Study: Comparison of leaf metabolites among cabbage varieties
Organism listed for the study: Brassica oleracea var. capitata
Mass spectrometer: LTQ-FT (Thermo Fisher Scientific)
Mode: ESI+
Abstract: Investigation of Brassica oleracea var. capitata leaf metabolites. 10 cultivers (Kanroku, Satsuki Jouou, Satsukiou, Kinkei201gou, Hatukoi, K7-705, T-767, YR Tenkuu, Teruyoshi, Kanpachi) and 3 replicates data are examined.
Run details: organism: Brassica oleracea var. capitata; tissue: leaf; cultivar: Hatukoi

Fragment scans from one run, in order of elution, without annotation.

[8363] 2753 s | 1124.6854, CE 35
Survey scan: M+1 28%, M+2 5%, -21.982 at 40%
strong (>30%): 1065.640 1066.643
medium (5-30%): 994.626 995.626 1105.705 1106.654
weak (<5%): 863.448 864.524 898.492 1037.646 1038.630 1095.642 1096.736

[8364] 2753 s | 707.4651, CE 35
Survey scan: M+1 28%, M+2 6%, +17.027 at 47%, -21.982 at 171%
strong (>30%): 595.526
medium (5-30%): 451.344 559.439 675.391
weak (<5%): 356.979 383.361 426.178 469.261 495.481 521.529 539.299 573.628 609.509 613.539 627.724 689.406

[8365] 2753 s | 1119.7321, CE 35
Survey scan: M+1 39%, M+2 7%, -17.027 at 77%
strong (>30%): 948.595 962.475 1008.297 1061.516 1075.677 1091.505 1092.641
medium (5-30%): 592.292 722.710 863.403 876.744 912.282 917.900 921.435 930.592 958.612 1005.741 1031.696

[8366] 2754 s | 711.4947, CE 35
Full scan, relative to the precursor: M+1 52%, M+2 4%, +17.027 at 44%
strong (>30%): 599.562
medium (5-30%): 423.281 500.402 597.527 613.583 692.996
weak (<5%): 317.252 366.938 388.415 429.319 483.325 508.316 563.292 581.683 662.871 675.930

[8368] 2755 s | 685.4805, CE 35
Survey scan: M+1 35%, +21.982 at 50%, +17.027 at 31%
strong (>30%): 317.129 394.141 428.303 573.546 587.365 627.416 667.430
medium (5-30%): 293.169 403.259 422.490 510.526 598.440 605.301 616.515 642.135 651.330 653.351 658.295

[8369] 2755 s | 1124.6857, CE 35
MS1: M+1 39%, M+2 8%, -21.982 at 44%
strong (>30%): 1065.620 1066.635
medium (5-30%): 994.548 995.735 1105.649 1106.621
weak (<5%): 863.447 898.651 1037.651 1038.701 1095.624 1096.732

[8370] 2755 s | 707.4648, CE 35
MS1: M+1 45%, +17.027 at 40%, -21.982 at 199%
strong (>30%): 595.438
medium (5-30%): 573.385
weak (<5%): 450.945 521.434 602.357 609.382 689.069

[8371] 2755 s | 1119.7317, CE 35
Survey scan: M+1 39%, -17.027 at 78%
strong (>30%): 962.594 1008.677 1075.780 1091.738 1092.512
medium (5-30%): 789.651 876.921 877.542 879.594 896.431 902.702 910.903 911.717 936.645 948.795 963.361 1034.551 1089.763

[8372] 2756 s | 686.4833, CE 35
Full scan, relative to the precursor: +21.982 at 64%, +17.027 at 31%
strong (>30%): 363.156 373.323 423.048 474.538 498.354 507.135 523.592 574.614 594.044 619.298 626.364 627.717 650.445 654.089 667.961
medium (5-30%): 334.733 396.152 476.218

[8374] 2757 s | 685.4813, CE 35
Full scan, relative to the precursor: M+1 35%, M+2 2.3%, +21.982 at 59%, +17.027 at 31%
strong (>30%): 573.230 587.534 626.510
medium (5-30%): 221.156 279.075 300.365 367.661 429.451 436.311 444.946 471.396 476.499 523.436 545.469 573.876 594.292 653.452 668.581

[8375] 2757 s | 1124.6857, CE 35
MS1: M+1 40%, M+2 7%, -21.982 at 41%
strong (>30%): 1065.689 1066.634
medium (5-30%): 994.589 995.611 1105.628 1106.604
weak (<5%): 863.424 1037.623 1038.626 1095.571 1096.652

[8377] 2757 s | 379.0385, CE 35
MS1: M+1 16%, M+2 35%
strong (>30%): 310.064 310.950

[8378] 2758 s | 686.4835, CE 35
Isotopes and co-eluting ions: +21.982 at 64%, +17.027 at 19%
strong (>30%): 318.361 429.701 462.349 528.370 545.288 574.548 594.024 606.396 612.543 626.395 653.409 654.223 670.168
medium (5-30%): 447.285 500.040 584.574 624.200 659.367

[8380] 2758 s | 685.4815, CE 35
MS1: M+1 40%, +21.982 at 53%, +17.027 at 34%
strong (>30%): 573.329
medium (5-30%): 192.186 299.916 319.074 331.680 333.356 349.257 359.197 432.820 544.588 555.729 574.008 587.553 605.621 653.750 666.763 667.492 670.039

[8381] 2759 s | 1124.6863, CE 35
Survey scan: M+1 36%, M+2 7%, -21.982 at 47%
strong (>30%): 1065.607 1066.617
medium (5-30%): 994.614 995.657 1105.712 1106.654
weak (<5%): 863.478 1037.719 1038.742 1095.575 1096.683

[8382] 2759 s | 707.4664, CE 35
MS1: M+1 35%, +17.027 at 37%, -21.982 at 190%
strong (>30%): 595.367
weak (<5%): 429.235 499.125 503.655 519.298 521.607 531.573 539.518 596.086 613.522 675.405 689.535

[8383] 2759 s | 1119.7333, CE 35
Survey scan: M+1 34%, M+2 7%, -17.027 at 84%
strong (>30%): 722.161 828.821 910.528 1008.675 1075.550 1091.135 1091.741 1092.584
medium (5-30%): 445.308 556.418 634.412 796.487 880.433 896.374 994.793 1013.889 1089.585 1101.179

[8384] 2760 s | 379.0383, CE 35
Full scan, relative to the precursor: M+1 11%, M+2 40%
strong (>30%): 309.985 310.965

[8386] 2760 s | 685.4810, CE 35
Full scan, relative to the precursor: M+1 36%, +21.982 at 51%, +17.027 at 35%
strong (>30%): 573.359 587.376 667.621
medium (5-30%): 251.309 331.395 433.165 443.328 472.961 503.569 559.611 583.233 600.590 605.760 625.377 626.306 627.388 635.221 653.764

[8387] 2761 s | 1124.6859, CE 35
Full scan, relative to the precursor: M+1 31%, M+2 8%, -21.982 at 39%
strong (>30%): 1065.691 1066.626
medium (5-30%): 994.590 995.677 1105.702 1106.657
weak (<5%): 863.540 1037.572 1038.682 1095.657 1096.686

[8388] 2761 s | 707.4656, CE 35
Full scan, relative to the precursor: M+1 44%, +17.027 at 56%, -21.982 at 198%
strong (>30%): 595.489
medium (5-30%): 613.646
weak (<5%): 317.064 465.397 493.483 573.241 609.765

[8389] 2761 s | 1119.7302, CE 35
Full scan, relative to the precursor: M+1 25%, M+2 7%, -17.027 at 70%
strong (>30%): 962.808 1008.426 1075.874 1091.656
medium (5-30%): 588.727 625.296 739.282 756.487 796.206 840.575 890.791 910.356 920.519 976.276 1031.799 1089.640 1093.045 1101.503

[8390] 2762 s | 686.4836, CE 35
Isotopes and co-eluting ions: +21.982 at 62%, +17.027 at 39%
strong (>30%): 193.180 572.848 574.280 668.271
medium (5-30%): 309.252 317.280 450.112 459.495 524.146 545.414 546.495 585.501 588.733 593.714 604.502 624.750 626.297 643.463

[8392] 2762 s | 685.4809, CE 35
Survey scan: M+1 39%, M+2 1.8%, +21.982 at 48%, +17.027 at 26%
strong (>30%): 317.208 573.233 666.652 667.390
medium (5-30%): 280.968 340.928 373.281 416.433 429.452 455.537 463.504 519.610 548.344 587.567 596.461 605.550 626.485 668.808

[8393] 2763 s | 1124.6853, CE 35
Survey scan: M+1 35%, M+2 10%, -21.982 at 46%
strong (>30%): 1065.630 1066.636
medium (5-30%): 994.618 995.607 1105.676 1106.668
weak (<5%): 863.520 1037.668 1038.687 1095.659 1096.632

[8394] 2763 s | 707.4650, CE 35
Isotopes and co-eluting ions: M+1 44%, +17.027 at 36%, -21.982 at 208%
strong (>30%): 595.518
medium (5-30%): 609.317 613.439
weak (<5%): 352.134 383.255 451.312 473.327 509.129 573.457

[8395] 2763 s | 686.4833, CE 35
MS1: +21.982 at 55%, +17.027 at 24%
strong (>30%): 315.172 431.270 475.513 574.273 582.178 588.609 593.812 626.168 628.376 654.335 668.636 669.635
medium (5-30%): 317.074 355.000 369.406 597.319 625.268 653.001

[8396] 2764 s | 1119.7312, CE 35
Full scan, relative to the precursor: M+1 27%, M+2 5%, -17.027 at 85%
strong (>30%): 1089.434 1091.690 1092.860
medium (5-30%): 554.438 562.398 677.550 749.863 765.185 881.679 890.623 895.938 948.620 962.675 994.552 1008.586 1013.477 1075.296 1102.825

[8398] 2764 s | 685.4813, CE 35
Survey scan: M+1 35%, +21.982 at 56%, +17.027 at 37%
strong (>30%): 317.236 573.820 587.660 642.547
medium (5-30%): 243.098 349.200 389.948 397.346 441.289 464.164 473.453 573.202 600.516 601.412 626.895 649.484 658.377 668.476

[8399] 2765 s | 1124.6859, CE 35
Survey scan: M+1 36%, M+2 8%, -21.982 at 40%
strong (>30%): 1065.643 1066.657
medium (5-30%): 994.625 995.594 1105.679 1106.654
weak (<5%): 864.552 1037.739 1038.676 1095.508 1096.642

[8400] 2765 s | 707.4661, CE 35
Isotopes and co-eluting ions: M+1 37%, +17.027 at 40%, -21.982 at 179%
strong (>30%): 595.529
medium (5-30%): 613.621
weak (<5%): 315.239 447.373 469.277 497.602 573.352 577.339 609.407 689.332

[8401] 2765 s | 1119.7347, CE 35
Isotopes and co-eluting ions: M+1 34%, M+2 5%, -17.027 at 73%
strong (>30%): 1075.748 1091.724
medium (5-30%): 378.809 588.472 652.723 669.023 720.205 722.275 739.280 833.459 876.678 960.569 994.735 1000.984 1007.429 1009.674 1073.468 1092.697

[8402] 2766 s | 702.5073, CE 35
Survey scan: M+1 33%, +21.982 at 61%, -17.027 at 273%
strong (>30%): 503.151 618.818 623.336 632.585
medium (5-30%): 338.240 400.210 504.448 590.741 604.616 670.274

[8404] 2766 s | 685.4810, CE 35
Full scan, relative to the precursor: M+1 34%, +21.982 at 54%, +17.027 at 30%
strong (>30%): 573.188 587.228 667.417
medium (5-30%): 275.270 307.062 348.330 373.159 425.437 426.510 447.212 460.717 597.533 605.546 625.467 627.462 641.255 642.653 668.151

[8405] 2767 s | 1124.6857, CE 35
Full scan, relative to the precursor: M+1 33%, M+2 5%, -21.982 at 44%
strong (>30%): 1065.669 1066.611
medium (5-30%): 994.638 995.586 1105.650 1106.652
weak (<5%): 863.453 864.459 1037.666 1038.622 1095.539 1096.794

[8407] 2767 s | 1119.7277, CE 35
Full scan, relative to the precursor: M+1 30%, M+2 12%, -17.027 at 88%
strong (>30%): 521.280 799.283 833.808 867.700 877.470 895.916 911.612 962.725 984.503 1005.369 1006.286 1008.621 1075.583 1091.643 1092.926
medium (5-30%): 689.612 736.449 813.389

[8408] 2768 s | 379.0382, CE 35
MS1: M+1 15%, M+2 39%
strong (>30%): 309.998 310.980

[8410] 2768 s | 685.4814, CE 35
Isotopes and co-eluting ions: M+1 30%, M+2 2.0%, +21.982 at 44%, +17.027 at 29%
strong (>30%): 347.286 573.044 587.379 667.484
medium (5-30%): 231.030 307.381 350.759 354.084 395.338 431.103 475.357 484.546 551.061 573.781 605.293 612.511 627.747 642.997

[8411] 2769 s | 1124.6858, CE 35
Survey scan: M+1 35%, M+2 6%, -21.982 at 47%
strong (>30%): 1065.664 1066.591
medium (5-30%): 994.676 995.622 1105.667 1106.676
weak (<5%): 864.453 1037.637 1038.620 1095.654 1096.670

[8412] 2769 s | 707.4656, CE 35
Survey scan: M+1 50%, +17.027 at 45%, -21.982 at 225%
strong (>30%): 595.526
medium (5-30%): 521.374
weak (<5%): 411.466 439.168 594.431 609.532 613.496 689.402

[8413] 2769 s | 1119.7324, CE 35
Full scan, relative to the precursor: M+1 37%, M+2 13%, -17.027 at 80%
strong (>30%): 491.475 985.805 1008.559 1047.849 1075.387 1089.742 1091.599
medium (5-30%): 602.663 668.033 769.585 776.249 779.966 948.557 965.402 976.889 981.461 1029.230 1060.436

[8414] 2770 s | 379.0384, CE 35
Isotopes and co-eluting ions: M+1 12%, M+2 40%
strong (>30%): 309.962 310.961

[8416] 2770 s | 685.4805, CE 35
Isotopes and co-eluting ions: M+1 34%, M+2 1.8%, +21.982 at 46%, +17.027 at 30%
strong (>30%): 573.578 587.427 596.863
medium (5-30%): 351.359 373.047 408.406 447.343 473.166 499.234 523.579 571.487 613.528 623.693 626.480 653.296 666.597 667.381 668.359

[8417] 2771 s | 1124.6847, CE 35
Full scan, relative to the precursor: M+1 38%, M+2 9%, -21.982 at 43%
strong (>30%): 1065.667 1066.628
medium (5-30%): 994.630 995.591 1105.702 1106.671
weak (<5%): 863.539 898.568 1037.614 1038.631 1095.658 1096.667

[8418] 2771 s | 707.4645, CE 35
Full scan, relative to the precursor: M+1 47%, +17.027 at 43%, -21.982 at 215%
strong (>30%): 595.485
medium (5-30%): 609.255 675.290
weak (<5%): 451.090 521.365 539.823 573.659 613.733 689.628

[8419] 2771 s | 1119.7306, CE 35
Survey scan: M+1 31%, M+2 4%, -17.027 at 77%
strong (>30%): 877.504 1009.469 1075.774 1089.615 1091.668 1092.708
medium (5-30%): 556.612 587.976 623.510 736.342 780.953 796.823 878.732 897.462 948.960 962.657 1031.460 1061.490

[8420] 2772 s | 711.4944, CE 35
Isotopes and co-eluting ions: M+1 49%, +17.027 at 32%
strong (>30%): 599.562
medium (5-30%): 598.640 693.544
weak (<5%): 419.365 427.442 581.758 600.416 613.266

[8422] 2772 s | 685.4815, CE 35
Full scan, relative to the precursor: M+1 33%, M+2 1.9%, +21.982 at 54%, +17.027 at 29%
strong (>30%): 488.148 573.259 605.554 649.680 667.433
medium (5-30%): 261.166 327.184 335.400 373.431 396.971 406.747 441.281 587.558 625.544 626.393 640.859 657.330 666.603

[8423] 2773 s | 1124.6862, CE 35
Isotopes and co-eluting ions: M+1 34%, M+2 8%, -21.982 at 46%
strong (>30%): 1065.709 1066.642
medium (5-30%): 994.602 995.603 1105.681 1106.643
weak (<5%): 863.578 1037.615 1038.626 1095.674 1096.777

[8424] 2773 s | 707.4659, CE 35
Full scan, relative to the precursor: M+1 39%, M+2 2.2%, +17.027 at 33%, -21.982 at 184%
strong (>30%): 595.535
medium (5-30%): 447.265 609.322
weak (<5%): 317.207 321.323 451.014 499.517 511.599 541.350 573.510 577.339 613.677 675.634

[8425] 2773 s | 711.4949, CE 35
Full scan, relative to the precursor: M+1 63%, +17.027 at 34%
strong (>30%): 598.887 599.561
medium (5-30%): 513.116 525.594 542.449 563.367 581.267 597.753 613.772 617.545 652.411 675.785 693.285
weak (<5%): 359.416 459.159 585.441 595.615 642.126

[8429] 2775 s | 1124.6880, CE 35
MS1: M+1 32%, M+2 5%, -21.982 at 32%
strong (>30%): 1065.628 1066.646
medium (5-30%): 995.601 1105.737 1106.749
weak (<5%): 863.400 994.454 1038.672 1095.641 1096.729

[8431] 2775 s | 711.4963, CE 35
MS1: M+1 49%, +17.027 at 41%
strong (>30%): 599.564
medium (5-30%): 552.139 598.388 613.400 693.540
weak (<5%): 325.185 335.202 403.826 437.510 440.453 466.019 581.225 607.180 608.073 615.562 618.496 627.649 640.481

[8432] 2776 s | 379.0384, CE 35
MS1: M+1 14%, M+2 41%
strong (>30%): 309.962 310.934

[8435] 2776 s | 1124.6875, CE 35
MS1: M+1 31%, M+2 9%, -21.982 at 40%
strong (>30%): 1065.677 1066.653
medium (5-30%): 994.520 995.563 1105.636 1106.648
weak (<5%): 863.515 1037.637 1038.630 1095.723 1096.843

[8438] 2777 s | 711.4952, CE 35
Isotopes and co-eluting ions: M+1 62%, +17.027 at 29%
strong (>30%): 599.466
medium (5-30%): 383.172 455.138 497.113 598.461 661.135 667.529 680.527 693.086
weak (<5%): 225.054 389.290 409.136 499.198 512.255 584.470 594.321 613.266 620.555

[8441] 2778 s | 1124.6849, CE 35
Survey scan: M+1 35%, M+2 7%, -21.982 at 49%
strong (>30%): 1065.663 1066.649
medium (5-30%): 994.596 995.673 1105.678 1106.670
weak (<5%): 863.474 864.606 1037.690 1038.717 1095.624 1096.677

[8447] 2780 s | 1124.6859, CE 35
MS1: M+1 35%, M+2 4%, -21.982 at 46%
strong (>30%): 1065.636 1066.597
medium (5-30%): 994.551 995.692 1105.684 1106.655
weak (<5%): 863.427 1037.658 1038.675 1095.631 1096.740

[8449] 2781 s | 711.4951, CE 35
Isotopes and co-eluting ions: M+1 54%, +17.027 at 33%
strong (>30%): 599.491
medium (5-30%): 317.290 637.981
weak (<5%): 329.130 376.152 413.151 576.696 584.516 591.170 613.309 649.655

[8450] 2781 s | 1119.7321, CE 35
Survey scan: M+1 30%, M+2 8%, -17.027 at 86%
strong (>30%): 962.627 977.714 1008.423 1061.690 1075.690 1091.624
medium (5-30%): 442.285 654.336 828.587 862.324 877.681 893.076 910.105 1006.085 1009.121 1089.574 1092.384 1102.915

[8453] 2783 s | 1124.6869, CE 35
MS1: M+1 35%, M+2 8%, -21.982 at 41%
strong (>30%): 1065.640 1066.650
medium (5-30%): 994.662 995.631 1105.765 1106.707
weak (<5%): 1037.617 1038.611 1095.577 1096.652

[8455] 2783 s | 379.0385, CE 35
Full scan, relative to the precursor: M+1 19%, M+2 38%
strong (>30%): 310.052 310.943

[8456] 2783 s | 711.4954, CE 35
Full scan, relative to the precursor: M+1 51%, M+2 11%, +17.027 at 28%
strong (>30%): 599.444
medium (5-30%): 593.743 613.357 616.417 637.914 693.565
weak (<5%): 254.983 411.380 449.253 543.688 617.814 627.569 648.952 654.284 668.534 680.336

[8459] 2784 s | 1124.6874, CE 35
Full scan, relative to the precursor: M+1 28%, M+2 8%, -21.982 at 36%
strong (>30%): 1065.698 1066.651
medium (5-30%): 994.614 995.672 1105.674 1106.647
weak (<5%): 863.519 1037.592 1038.641 1095.570 1096.697

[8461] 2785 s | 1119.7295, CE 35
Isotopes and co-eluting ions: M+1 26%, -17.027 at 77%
strong (>30%): 962.734 1091.659
medium (5-30%): 496.464 819.698 893.568 895.176 896.784 918.143 921.498 930.873 963.504 1005.772 1008.427 1013.652 1047.780 1075.478 1089.515 1092.659

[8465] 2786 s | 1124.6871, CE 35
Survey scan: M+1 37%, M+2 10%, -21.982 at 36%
strong (>30%): 1065.629 1066.613
medium (5-30%): 994.506 995.660 1105.696 1106.633
weak (<5%): 863.507 1037.591 1038.636 1095.620 1096.681

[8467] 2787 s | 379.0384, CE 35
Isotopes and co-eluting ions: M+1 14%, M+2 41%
strong (>30%): 309.977 310.960

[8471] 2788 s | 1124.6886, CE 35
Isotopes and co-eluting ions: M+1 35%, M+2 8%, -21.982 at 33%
strong (>30%): 1065.684 1066.657
medium (5-30%): 994.578 995.666 1105.695 1106.686
weak (<5%): 863.437 1037.643 1038.770 1095.718 1096.712

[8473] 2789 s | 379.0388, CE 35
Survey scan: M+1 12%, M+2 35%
strong (>30%): 309.932 310.905

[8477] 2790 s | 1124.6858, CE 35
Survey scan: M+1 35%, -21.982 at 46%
strong (>30%): 1065.651 1066.618
medium (5-30%): 994.604 995.618 1105.696 1106.678
weak (<5%): 863.569 1037.656 1038.691 1095.645 1096.756

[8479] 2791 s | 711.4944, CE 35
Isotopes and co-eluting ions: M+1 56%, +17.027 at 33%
strong (>30%): 599.576
medium (5-30%): 287.270 333.334 454.473 468.994 525.341 581.537 592.928 613.390 693.479
weak (<5%): 228.075 341.279 425.367 473.381 509.568 566.838 570.229 623.532

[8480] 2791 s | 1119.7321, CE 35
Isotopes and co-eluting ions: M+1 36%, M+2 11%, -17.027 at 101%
strong (>30%): 962.769 1008.597 1075.986 1091.289 1092.618
medium (5-30%): 722.373 749.632 867.580 910.669 954.063 990.424 1006.539 1034.884 1061.578 1072.900 1075.172 1089.673 1101.424

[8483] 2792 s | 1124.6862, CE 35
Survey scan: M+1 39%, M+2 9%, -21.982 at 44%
strong (>30%): 1065.642 1066.600
medium (5-30%): 994.565 995.659 1105.676 1106.653
weak (<5%): 863.587 1037.668 1038.749 1095.638 1096.753

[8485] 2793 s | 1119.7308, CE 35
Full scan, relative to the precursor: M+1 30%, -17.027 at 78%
strong (>30%): 877.463 1075.633 1091.655
medium (5-30%): 540.652 602.323 652.471 763.475 828.589 833.797 914.793 962.478 971.929 1008.800 1009.547 1060.592 1073.080 1090.803 1092.685
